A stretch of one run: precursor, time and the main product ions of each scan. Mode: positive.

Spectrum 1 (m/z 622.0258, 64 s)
++++ (50-100%)	622.020
+++ (20-50%)	228.064, 247.927, 292.986
++ (5-20%)	185.047, 193.086, 243.930, 246.931, 248.913, 265.958, 322.087, 329.105, 331.958, 332.826, 338.126, 351.956, 373.143, 411.979, 449.881, 455.997, 475.991, 540.021

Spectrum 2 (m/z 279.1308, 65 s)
++++ (50-100%)	113.059, 279.129
+++ (20-50%)	114.065, 116.071, 137.085, 147.041, 207.050, 209.061, 233.044, 235.164, 251.081, 263.149
++ (5-20%)	207.141, 219.063, 245.135, 249.039, 258.006

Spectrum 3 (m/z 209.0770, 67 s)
++++ (50-100%)	209.077
+++ (20-50%)	127.114, 149.065
++ (5-20%)	99.079, 105.034, 135.083, 137.055, 144.959, 147.113, 169.085, 175.112, 175.144, 189.136, 191.107, 192.147, 193.122, 193.142, 193.826
+ (0-5%)	180.977

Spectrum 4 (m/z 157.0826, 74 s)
++++ (50-100%)	157.084
+++ (20-50%)	132.079
++ (5-20%)	99.041

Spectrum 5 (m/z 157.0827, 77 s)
++++ (50-100%)	157.082
++ (5-20%)	93.070, 97.054, 102.968, 111.967, 132.081

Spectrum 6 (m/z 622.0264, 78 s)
++++ (50-100%)	311.943, 622.024
+++ (20-50%)	226.898, 246.925, 248.976, 287.956, 310.987, 339.053, 393.963, 412.984, 417.037, 500.040, 507.087, 558.981
++ (5-20%)	212.916, 307.150, 320.256, 365.002, 494.887, 514.979, 539.992, 604.008

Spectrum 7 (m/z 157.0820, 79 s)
++++ (50-100%)	157.082
++ (5-20%)	113.059

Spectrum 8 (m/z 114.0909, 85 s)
++++ (50-100%)	114.091
++ (5-20%)	95.086

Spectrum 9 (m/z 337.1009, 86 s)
++++ (50-100%)	337.100
+++ (20-50%)	101.061, 224.114
++ (5-20%)	178.044, 235.076, 243.131, 265.104, 272.052, 279.120, 319.145, 321.123, 334.852

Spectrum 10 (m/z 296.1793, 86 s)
++++ (50-100%)	183.100
++ (5-20%)	99.045, 139.050, 183.026, 184.104, 209.121, 215.177, 237.111, 238.111, 243.057, 251.004, 279.147
+ (0-5%)	288.179

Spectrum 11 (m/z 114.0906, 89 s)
++++ (50-100%)	114.091
++ (5-20%)	96.079

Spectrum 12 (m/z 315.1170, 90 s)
++++ (50-100%)	149.059
+++ (20-50%)	157.091, 163.115, 183.096, 195.178, 199.096, 213.103, 225.087, 235.082, 297.263
++ (5-20%)	151.057, 152.982, 290.982

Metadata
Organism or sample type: Homo sapiens
Instrument: maXis
Study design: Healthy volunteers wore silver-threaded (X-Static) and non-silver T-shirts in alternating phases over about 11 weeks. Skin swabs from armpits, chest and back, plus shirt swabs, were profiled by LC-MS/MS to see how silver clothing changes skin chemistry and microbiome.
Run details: clinical group: healthy; material: skin swab, lower back; time: Week 3; method: reverse phase C18, positive ESI, Maxis Impact II
Dataset: Lululemon clothes study
MassIVE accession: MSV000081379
